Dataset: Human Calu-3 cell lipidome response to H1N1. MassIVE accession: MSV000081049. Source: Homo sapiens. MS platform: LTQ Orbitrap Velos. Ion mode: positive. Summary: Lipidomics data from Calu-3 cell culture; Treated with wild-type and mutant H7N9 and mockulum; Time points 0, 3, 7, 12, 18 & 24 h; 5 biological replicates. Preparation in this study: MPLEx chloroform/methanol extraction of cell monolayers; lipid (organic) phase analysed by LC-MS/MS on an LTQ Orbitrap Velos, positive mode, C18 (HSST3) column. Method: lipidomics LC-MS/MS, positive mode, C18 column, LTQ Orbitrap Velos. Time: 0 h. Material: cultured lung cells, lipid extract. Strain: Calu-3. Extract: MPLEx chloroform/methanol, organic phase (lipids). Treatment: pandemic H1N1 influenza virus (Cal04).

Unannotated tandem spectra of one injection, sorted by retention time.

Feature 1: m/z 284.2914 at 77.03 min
# Ion m/z;norm. int.
133.939;6
172.139;16
178.084;11
186.112;9
195.187;6
207.054;6
209.076;10
222.230;10
224.160;42
225.101;11
226.873;9
238.289;13
240.237;8
242.031;28
248.220;20
255.977;5
266.168;100
267.274;44

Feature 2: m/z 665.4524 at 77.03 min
# Ion m/z;norm. int.
133.084;8
165.088;3
207.966;2
309.274;4
314.996;3
439.199;3
440.201;11
441.202;10
495.260;12
496.262;72
497.264;100
548.859;14
552.323;36
553.326;77
566.871;5
608.379;5
609.390;25
665.457;8

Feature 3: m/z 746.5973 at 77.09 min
# Ion m/z;norm. int.
184.010;100
184.911;2
547.376;17
605.659;37
686.249;4
687.084;3
688.342;6
700.774;2
703.562;4
710.655;3
711.656;3
727.872;5
728.725;12
729.663;19

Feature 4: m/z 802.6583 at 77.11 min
# Ion m/z;norm. int.
183.979;100
679.422;2
742.678;3
743.426;3
744.208;2
767.473;6
768.914;2
773.810;4
774.905;2
779.213;3
784.502;10
785.833;5
793.407;4
794.452;2

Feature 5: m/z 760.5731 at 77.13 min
# Ion m/z;norm. int.
184.012;100
184.951;3
281.139;4
282.005;2
429.086;4
431.213;3
503.065;7
504.371;3
505.155;8
547.423;12
619.631;3
700.419;3
702.655;6
717.949;2
741.550;2
742.592;13
743.532;13
744.308;3

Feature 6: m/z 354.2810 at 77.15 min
# Ion m/z;norm. int.
103.044;100
118.074;7
175.062;97
198.076;3
224.123;3
266.015;4
267.225;5
280.139;3
294.208;7
296.158;7
300.208;3
308.187;3
312.159;5
318.279;3
319.232;6
335.240;4
336.162;45
337.159;69

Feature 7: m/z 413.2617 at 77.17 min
# Ion m/z;norm. int.
129.020;3
243.064;3
255.129;13
269.141;14
273.259;9
287.275;6
301.091;28
315.716;3
342.076;3
353.191;14
355.041;18
371.114;10
377.240;11
378.239;3
385.384;3
395.370;48
396.165;9
413.262;100

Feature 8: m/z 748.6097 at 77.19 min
# Ion m/z;norm. int.
184.119;100
185.099;7
186.053;4
364.310;16
385.347;12
561.508;4
563.690;5
607.665;10
645.074;4
685.446;5
688.563;7
689.631;13
690.948;19
705.461;4
712.547;9
713.707;5
730.527;29
731.520;32

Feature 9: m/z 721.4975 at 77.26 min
# Ion m/z;norm. int.
184.053;100
184.973;18
381.292;8
575.499;8
580.653;11
594.347;17
639.550;7
661.556;40
663.575;18
674.157;7
676.216;9
677.170;7
685.276;15
686.641;8
702.884;25
703.618;67
704.513;29
712.392;13

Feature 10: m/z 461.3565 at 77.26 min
# Ion m/z;norm. int.
95.084;11
97.100;10
109.100;13
137.999;15
149.021;67
149.131;7
179.025;20
205.969;10
207.964;9
222.973;100
223.974;34
224.976;24
235.201;8
265.993;7
403.228;15
457.166;8
459.181;18
461.355;13

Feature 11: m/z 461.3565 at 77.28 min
# Ion m/z;norm. int.
155.140;15
289.150;33
303.220;35
307.280;19
321.268;9
357.125;7
362.265;6
401.102;32
403.246;51
405.279;10
415.369;13
419.472;6
425.456;6
426.321;13
429.257;8
443.417;100
444.358;33
452.311;17

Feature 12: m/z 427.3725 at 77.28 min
# Ion m/z;norm. int.
95.084;6
101.058;70
109.100;4
111.043;100
121.027;4
121.099;4
123.115;4
129.053;44
135.115;3
139.110;5
165.164;3
169.898;3
185.114;6
203.125;5
234.109;7
300.952;7
312.918;9
324.320;7
